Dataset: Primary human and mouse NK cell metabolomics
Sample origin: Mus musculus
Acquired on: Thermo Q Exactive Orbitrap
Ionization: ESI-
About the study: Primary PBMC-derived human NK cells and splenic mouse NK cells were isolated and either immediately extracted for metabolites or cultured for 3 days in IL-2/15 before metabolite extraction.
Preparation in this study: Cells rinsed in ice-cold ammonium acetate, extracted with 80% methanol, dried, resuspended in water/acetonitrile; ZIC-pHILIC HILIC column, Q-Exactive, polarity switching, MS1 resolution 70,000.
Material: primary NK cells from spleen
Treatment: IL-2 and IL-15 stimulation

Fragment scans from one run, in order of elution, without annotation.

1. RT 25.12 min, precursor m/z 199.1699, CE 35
mz I(rel)
199.170 999
128.996 518
58.993 126
68.995 110
146.987 69
155.107 49
180.943 36
99.005 35
135.045 29
120.100 27
87.007 26
57.034 25
137.096 24
91.078 22

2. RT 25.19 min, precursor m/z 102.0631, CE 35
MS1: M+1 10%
mz I(rel)
102.063 999
60.992 653
57.033 42
91.076 28
59.024 23
59.013 21
93.930 20
62.889 18

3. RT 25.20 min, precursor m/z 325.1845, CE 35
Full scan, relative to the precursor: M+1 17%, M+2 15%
mz I(rel)
325.184 999
183.011 83
76.006 35
54.034 32
63.938 30
76.903 30

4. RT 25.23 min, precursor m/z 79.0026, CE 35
mz I(rel)
60.992 999
58.993 37
78.999 21
66.412 20

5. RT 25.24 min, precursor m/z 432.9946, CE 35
mz I(rel)
60.992 999
91.079 48
306.703 34
91.074 29
294.324 29
126.064 25
98.912 22

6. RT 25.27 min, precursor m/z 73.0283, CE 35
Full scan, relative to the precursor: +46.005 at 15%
mz I(rel)
73.028 999
55.346 13
57.062 13
67.701 13
53.264 11
69.281 11
54.479 11

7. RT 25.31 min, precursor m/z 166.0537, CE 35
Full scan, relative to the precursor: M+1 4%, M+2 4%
mz I(rel)
166.054 999
79.956 349
80.964 36
68.995 29

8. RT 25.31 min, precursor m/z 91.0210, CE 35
mz I(rel)
74.990 999
91.021 203
75.961 115
59.013 60
58.005 27

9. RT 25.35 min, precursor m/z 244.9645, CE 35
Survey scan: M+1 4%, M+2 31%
mz I(rel)
57.033 999
87.007 879
60.992 851
59.012 752
224.843 642
122.110 557
76.074 556

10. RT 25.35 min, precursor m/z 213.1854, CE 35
mz I(rel)
213.185 999
169.086 160
97.065 90

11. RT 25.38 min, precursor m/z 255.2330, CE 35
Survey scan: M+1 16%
mz I(rel)
255.233 999
255.203 9

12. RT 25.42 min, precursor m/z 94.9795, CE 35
mz I(rel)
76.969 999
94.980 230
